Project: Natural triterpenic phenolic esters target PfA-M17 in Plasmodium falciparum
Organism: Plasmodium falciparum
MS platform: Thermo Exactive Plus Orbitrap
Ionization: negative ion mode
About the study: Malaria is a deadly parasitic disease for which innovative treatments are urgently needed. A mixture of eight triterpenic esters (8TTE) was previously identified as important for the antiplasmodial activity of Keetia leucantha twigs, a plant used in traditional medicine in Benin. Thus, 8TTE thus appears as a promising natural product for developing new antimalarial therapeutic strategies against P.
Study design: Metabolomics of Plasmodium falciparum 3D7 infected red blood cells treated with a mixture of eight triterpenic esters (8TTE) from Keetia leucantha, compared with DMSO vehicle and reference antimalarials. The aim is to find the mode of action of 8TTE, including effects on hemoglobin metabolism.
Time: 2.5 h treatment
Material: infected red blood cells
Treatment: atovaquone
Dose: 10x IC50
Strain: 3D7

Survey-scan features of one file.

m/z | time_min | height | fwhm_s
87.045 | 0.10 | 6.5e6 | 3
141.016 | 0.10 | 5.3e6 | 3
87.045 | 0.13 | 6.6e6 | 3
141.016 | 0.13 | 5.5e6 | 13
87.045 | 0.14 | 6.8e6 | 4
87.045 | 0.17 | 6.5e6 | 3
87.045 | 0.19 | 6.0e6 | 3
87.045 | 0.21 | 5.6e6 | 3
87.045 | 0.28 | 6.4e6 | 8
87.045 | 0.36 | 6.1e6 | 3
87.045 | 0.42 | 5.9e6 | 6
141.016 | 0.44 | 5.4e6 | 11
87.045 | 0.52 | 5.9e6 | 3
87.045 | 0.54 | 6.1e6 | 6
87.045 | 0.56 | 5.5e6 | 3
141.016 | 0.56 | 5.5e6 | 8
87.045 | 0.61 | 6.0e6 | 3
87.045 | 0.66 | 5.5e6 | 3
87.045 | 0.70 | 5.8e6 | 6
141.016 | 0.73 | 5.5e6 | 8
201.025 | 0.82 | 2.3e7 | 4
141.016 | 0.83 | 8.5e6 | 5
283.027 | 0.85 | 5.9e6 | 5
87.045 | 0.86 | 5.7e6 | 16
141.016 | 0.94 | 1.5e8 | 3
87.045 | 0.94 | 5.7e6 | 3
142.019 | 1.10 | 1.3e7 | 3
141.016 | 1.14 | 3.6e8 | 10
87.045 | 1.15 | 6.1e6 | 3
87.045 | 1.17 | 6.7e6 | 8
141.016 | 1.21 | 5.8e8 | 3
551.030 | 1.24 | 2.0e7 | 13
224.022 | 1.24 | 9.4e6 | 5
715.036 | 1.24 | 5.6e6 | 15
142.019 | 1.25 | 2.9e7 | 11
633.033 | 1.25 | 9.1e6 | 14
141.016 | 1.26 | 6.1e8 | 3
223.019 | 1.26 | 1.5e8 | 14
305.022 | 1.26 | 1.3e8 | 13
387.025 | 1.26 | 6.6e7 | 12
469.027 | 1.26 | 3.4e7 | 12
156.990 | 1.26 | 3.4e7 | 10
320.996 | 1.26 | 2.8e7 | 10
402.998 | 1.26 | 2.2e7 | 10
485.001 | 1.26 | 1.5e7 | 10
567.004 | 1.26 | 1.3e7 | 10
238.993 | 1.26 | 1.2e7 | 10
649.007 | 1.26 | 8.2e6 | 10
87.045 | 1.28 | 6.5e6 | 6
184.058 | 1.29 | 5.4e6 | 3
145.061 | 1.30 | 1.4e7 | 2
154.061 | 1.30 | 9.0e6 | 4
227.064 | 1.30 | 5.9e6 | 3
319.093 | 1.31 | 2.9e7 | 2
131.046 | 1.31 | 9.0e6 | 6
145.061 | 1.32 | 3.6e7 | 4
239.076 | 1.32 | 1.4e7 | 10
118.051 | 1.32 | 7.2e6 | 5
298.113 | 1.32 | 7.2e6 | 2
325.124 | 1.32 | 6.1e6 | 2
284.097 | 1.32 | 5.5e6 | 2
497.170 | 1.33 | 1.0e7 | 4
141.016 | 1.34 | 1.1e7 | 3
383.159 | 1.34 | 7.8e6 | 5
237.090 | 1.35 | 4.2e8 | 7
475.188 | 1.35 | 2.8e7 | 5
87.045 | 1.35 | 6.1e6 | 4
417.153 | 1.35 | 6.5e7 | 6
179.055 | 1.36 | 2.0e7 | 11
140.011 | 1.36 | 9.4e6 | 3
420.156 | 1.38 | 8.4e6 | 9
168.042 | 1.38 | 7.3e6 | 4
140.011 | 1.41 | 1.3e7 | 5
242.079 | 1.42 | 3.6e7 | 16
168.042 | 1.42 | 8.6e6 | 13
87.045 | 1.42 | 5.7e6 | 4
141.016 | 1.45 | 1.2e7 | 4
114.056 | 1.45 | 6.1e6 | 4
140.011 | 1.47 | 1.1e7 | 3
87.045 | 1.53 | 5.2e6 | 5
141.016 | 1.55 | 2.0e7 | 9
141.016 | 1.60 | 2.1e7 | 6
116.071 | 1.65 | 2.7e7 | 4
198.074 | 1.67 | 8.5e6 | 8
415.182 | 1.67 | 6.2e6 | 6
87.045 | 1.67 | 5.3e6 | 3
116.071 | 1.70 | 2.2e7 | 3
141.016 | 1.70 | 1.7e7 | 2
128.071 | 1.71 | 1.2e7 | 2
141.016 | 1.72 | 2.0e7 | 9
87.045 | 1.73 | 5.2e6 | 7
116.071 | 1.74 | 1.1e7 | 4
128.071 | 1.76 | 2.3e7 | 6
87.045 | 1.85 | 5.1e6 | 4
141.016 | 1.92 | 2.8e7 | 11
141.016 | 1.96 | 2.9e7 | 8
223.019 | 1.96 | 8.4e6 | 28
148.043 | 1.99 | 5.3e6 | 2
148.043 | 2.03 | 1.9e7 | 4
230.046 | 2.05 | 5.8e6 | 8
148.043 | 2.07 | 2.0e7 | 5
141.016 | 2.08 | 2.5e7 | 7
141.016 | 2.20 | 2.2e7 | 4
87.045 | 2.20 | 5.1e6 | 4
87.045 | 2.24 | 5.2e6 | 5
141.016 | 2.26 | 2.0e7 | 3
141.016 | 2.30 | 1.9e7 | 4
87.045 | 2.31 | 5.2e6 | 4
87.045 | 2.33 | 5.2e6 | 4
141.016 | 2.36 | 1.8e7 | 6
87.045 | 2.44 | 5.2e6 | 3
141.016 | 2.46 | 1.5e7 | 8
87.045 | 2.46 | 5.1e6 | 2
130.087 | 2.49 | 9.2e6 | 2
87.045 | 2.49 | 5.1e6 | 6
130.087 | 2.55 | 1.5e8 | 5
212.090 | 2.55 | 7.9e6 | 20
283.163 | 2.58 | 6.9e6 | 6
130.087 | 2.60 | 1.4e8 | 5
141.016 | 2.63 | 8.2e6 | 2
141.016 | 2.71 | 8.6e6 | 6
130.087 | 2.72 | 6.3e7 | 4
130.087 | 2.75 | 1.5e8 | 6
283.163 | 2.77 | 5.1e6 | 6
189.051 | 2.78 | 7.7e6 | 8
130.087 | 2.81 | 1.6e8 | 5
180.066 | 2.85 | 5.0e7 | 8
141.016 | 2.92 | 6.8e6 | 5
141.016 | 2.95 | 7.9e6 | 8
130.087 | 2.99 | 1.2e7 | 4
135.031 | 3.02 | 1.8e7 | 2
147.048 | 3.03 | 8.8e6 | 3
128.035 | 3.04 | 6.7e6 | 3
135.031 | 3.05 | 1.5e7 | 3
128.035 | 3.05 | 7.9e6 | 4
146.045 | 3.10 | 2.5e8 | 5
128.035 | 3.14 | 1.8e7 | 9
146.045 | 3.16 | 3.0e8 | 3
315.080 | 3.19 | 1.0e7 | 23
147.048 | 3.27 | 2.9e7 | 16
146.045 | 3.28 | 4.7e8 | 7
128.035 | 3.28 | 2.4e7 | 10
293.098 | 3.28 | 1.1e7 | 14
146.045 | 3.33 | 3.2e8 | 3
128.035 | 3.37 | 1.2e7 | 3
229.082 | 3.38 | 3.1e7 | 10
146.045 | 3.41 | 1.5e8 | 4
146.045 | 3.47 | 7.3e7 | 3
141.016 | 3.62 | 5.6e6 | 6
141.016 | 3.65 | 5.2e6 | 16
132.030 | 3.66 | 9.3e6 | 2
132.030 | 3.68 | 2.1e7 | 2
132.030 | 3.86 | 7.7e7 | 2
382.172 | 3.87 | 5.2e6 | 7
137.040 | 3.91 | 5.3e6 | 6
132.030 | 3.95 | 1.1e8 | 6
132.030 | 3.98 | 1.2e8 | 2
137.040 | 3.98 | 6.6e6 | 8
132.030 | 4.00 | 1.1e8 | 2
132.030 | 4.09 | 5.9e7 | 7
132.030 | 4.23 | 1.3e7 | 5
141.016 | 4.38 | 5.2e6 | 3
141.016 | 4.46 | 5.5e6 | 8
141.016 | 4.56 | 5.4e6 | 14
141.016 | 4.77 | 5.7e6 | 7
141.016 | 4.83 | 5.7e6 | 6
141.016 | 4.94 | 5.6e6 | 6
141.016 | 5.03 | 5.5e6 | 10
179.055 | 5.15 | 1.1e7 | 5
425.079 | 5.25 | 8.6e6 | 5
195.050 | 5.27 | 1.1e8 | 6
391.108 | 5.27 | 6.9e6 | 4
241.011 | 5.34 | 9.3e6 | 20
247.093 | 5.43 | 5.2e6 | 6
141.016 | 5.52 | 5.5e6 | 13
141.016 | 5.54 | 5.6e6 | 3
141.016 | 5.60 | 5.9e6 | 4
141.016 | 5.66 | 5.8e6 | 3
141.016 | 5.83 | 5.9e6 | 11
141.016 | 5.94 | 5.7e6 | 4
445.051 | 6.21 | 1.1e7 | 24
164.071 | 6.22 | 4.3e7 | 4
164.071 | 6.28 | 4.7e7 | 6
96.969 | 6.29 | 6.4e6 | 2
96.969 | 6.31 | 9.2e6 | 4
164.071 | 6.35 | 2.8e7 | 4
96.969 | 6.35 | 1.6e7 | 2
96.969 | 6.36 | 1.8e7 | 4
96.969 | 6.38 | 2.3e7 | 2
96.969 | 6.40 | 3.5e7 | 2
96.969 | 6.44 | 4.6e7 | 2
96.969 | 6.48 | 6.3e7 | 2
96.969 | 6.50 | 8.1e7 | 2
96.969 | 6.52 | 9.1e7 | 2
96.969 | 6.56 | 1.3e8 | 3
96.969 | 6.57 | 1.3e8 | 3
87.045 | 6.62 | 5.2e6 | 9
96.969 | 6.66 | 2.4e8 | 6
96.969 | 6.73 | 3.3e8 | 5
87.045 | 6.75 | 5.7e6 | 5
